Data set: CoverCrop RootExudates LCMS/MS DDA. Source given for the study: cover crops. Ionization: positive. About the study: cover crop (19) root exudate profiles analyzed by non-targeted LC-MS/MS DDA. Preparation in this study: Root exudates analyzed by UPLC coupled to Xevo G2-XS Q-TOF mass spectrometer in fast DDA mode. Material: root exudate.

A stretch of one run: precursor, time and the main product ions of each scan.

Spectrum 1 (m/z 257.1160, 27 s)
96.0771 105
96.0844 86
104.1066 246
121.0505 35
124.9994 75
140.0706 999
141.0707 34
184.0728 43

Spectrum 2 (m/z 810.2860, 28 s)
127.0408 109
145.0506 166
163.0605 54
253.0724 176
271.0832 112
289.0952 64
307.1038 999
308.1076 81
433.1395 57
451.1498 57
469.1563 143
613.2007 99
614.1959 35

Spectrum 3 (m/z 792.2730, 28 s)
127.0346 129
127.0420 389
145.0460 211
145.0556 401
241.0675 110
241.0798 297
253.0703 571
271.0809 536
271.0987 147
288.1273 117
289.0998 144
307.0975 999
307.1124 983
451.1493 209
461.2364 129
469.1350 113
469.1551 121
613.2004 122
614.2145 122
740.2414 122
774.2733 713
775.2769 327

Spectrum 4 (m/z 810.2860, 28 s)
127.0404 150
145.0511 174
163.0614 70
241.0733 30
253.0738 167
271.0830 83
289.0933 101
307.1035 999
308.1065 68
433.1365 94
451.1468 106
469.1587 112
613.1977 118
614.2090 32

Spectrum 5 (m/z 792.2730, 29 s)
112.0515 47
127.0394 141
145.0504 165
163.0561 53
163.0639 133
229.0657 41
253.0702 336
271.0729 52
271.1054 64
289.0913 72
307.1049 999
308.1042 59
433.1349 135
451.1490 100
469.1636 111
564.2258 40
613.1967 85
614.2186 51
756.2786 90
774.2682 281
775.2757 124
792.2792 934

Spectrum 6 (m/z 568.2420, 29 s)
108.0833 40
178.1232 752
179.1263 48
190.1246 143
208.1346 179
226.1451 99
244.1553 263
262.1673 92
370.1920 45
388.2000 107
406.2091 80
532.2409 156
533.2477 33
550.2507 999
551.2544 192

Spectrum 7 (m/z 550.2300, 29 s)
178.1238 76
190.1269 30
244.1561 127
352.1752 47
370.1871 383
371.1929 49
388.1976 60
406.2100 45
514.2305 313
515.2325 49
532.2399 999
533.2443 177

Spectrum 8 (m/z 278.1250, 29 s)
96.0452 52
98.0985 51
116.1088 43
128.1058 41
140.1076 46
144.0668 36
201.0469 999
242.1343 82
242.1444 178
260.1499 200

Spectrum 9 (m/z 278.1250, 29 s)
173.0561 52
201.0470 999
242.1402 104
243.1485 38
260.1519 83

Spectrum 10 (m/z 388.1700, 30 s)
178.1224 47
244.1563 89
250.1452 72
268.1566 61
288.1107 92
352.1792 52
370.1875 999
371.1918 171

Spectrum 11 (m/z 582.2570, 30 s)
108.0795 189
127.0378 60
159.0667 161
178.1228 623
190.1271 416
208.1348 385
209.1407 62
222.1491 75
222.1595 75
226.1465 66
228.1612 61
244.1541 93
244.1653 98
370.1902 72
388.1978 85
402.2173 208
420.2211 94
421.2302 62
546.2557 336
564.2656 999
565.2697 276
565.2925 57

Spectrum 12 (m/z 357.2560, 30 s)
96.0835 127
100.1142 451
114.0931 999
131.1186 117
196.1727 123
209.1626 321
209.1788 89
210.1622 77
213.1978 546
213.2072 123
227.1697 160
227.1793 334
228.1782 116
230.2219 109
241.1573 130
244.1991 80
244.2134 109
322.2489 270
323.2635 114
339.2753 108
340.2602 507
341.2605 74
